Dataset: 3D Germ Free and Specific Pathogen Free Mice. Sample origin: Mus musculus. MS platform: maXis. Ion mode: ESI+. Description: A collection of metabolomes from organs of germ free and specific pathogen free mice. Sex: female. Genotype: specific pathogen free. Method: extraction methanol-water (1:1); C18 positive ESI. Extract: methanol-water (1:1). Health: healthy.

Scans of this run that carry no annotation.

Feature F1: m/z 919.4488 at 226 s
300.1315:309,371.2088:262,399.1990:862,429.2262:278,512.2776:419,582.2808:329,628.3392:858,791.4023:506,917.4506:342,919.4474:999

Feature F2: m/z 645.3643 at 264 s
86.1033:328,155.0842:261,201.1299:234,227.1757:999,228.1799:247,286.1460:222,326.2407:541,413.2355:229,489.3048:238,528.3043:227

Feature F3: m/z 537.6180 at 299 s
129.1048:273,136.0806:280,141.1030:282,152.0593:245,201.1243:999,217.0800:235,229.1180:390,260.1425:251,380.1431:379,405.2031:219

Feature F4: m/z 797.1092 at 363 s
272.1741:130,373.2697:145,374.2716:159,391.2834:999,392.2894:450,408.3098:212,409.3134:237,413.2607:168,542.3081:168,655.3836:156

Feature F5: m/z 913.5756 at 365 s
132.1028:172,385.2722:164,413.2641:999,414.2625:446,431.2833:220,438.2023:220,503.3663:223,534.2601:151,713.9509:182,841.4795:238

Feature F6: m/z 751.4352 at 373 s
115.0589:65,335.1438:61,337.2340:105,352.7873:67,437.1924:999,437.2505:94,438.1951:553,438.2589:73,439.1958:131,491.3225:69

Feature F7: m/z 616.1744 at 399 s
140.0735:227,349.2726:167,371.2704:191,457.8111:163,483.2602:170,497.2049:175,557.1623:382,558.1616:258,614.1761:225,616.1762:999

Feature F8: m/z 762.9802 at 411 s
104.1108:333,376.2274:91,459.2486:192,460.2468:146,478.3418:137,496.3395:165,515.3102:137,518.3189:999,519.3208:150,520.3282:185

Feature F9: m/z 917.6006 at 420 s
104.1104:136,184.0754:107,438.2996:275,460.2777:195,480.3435:999,481.3475:351,482.3594:535,483.3610:459,544.3317:364,545.3388:146

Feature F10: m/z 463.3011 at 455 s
95.0900:150,105.0739:150,151.0770:139,186.0949:143,191.1046:157,293.3048:167,339.1823:157,344.8509:146,446.3196:150,463.3037:999

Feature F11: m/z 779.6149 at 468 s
319.2243:124,320.2326:83,321.2396:999,322.2469:332,323.2548:196,479.3129:78,480.3161:108,481.3630:187,482.3713:79,777.5310:109

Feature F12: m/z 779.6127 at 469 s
273.1294:165,291.8394:148,319.0945:141,321.2408:999,321.2939:165,322.2454:311,409.2768:156,453.2256:163,455.2719:163,481.3709:150
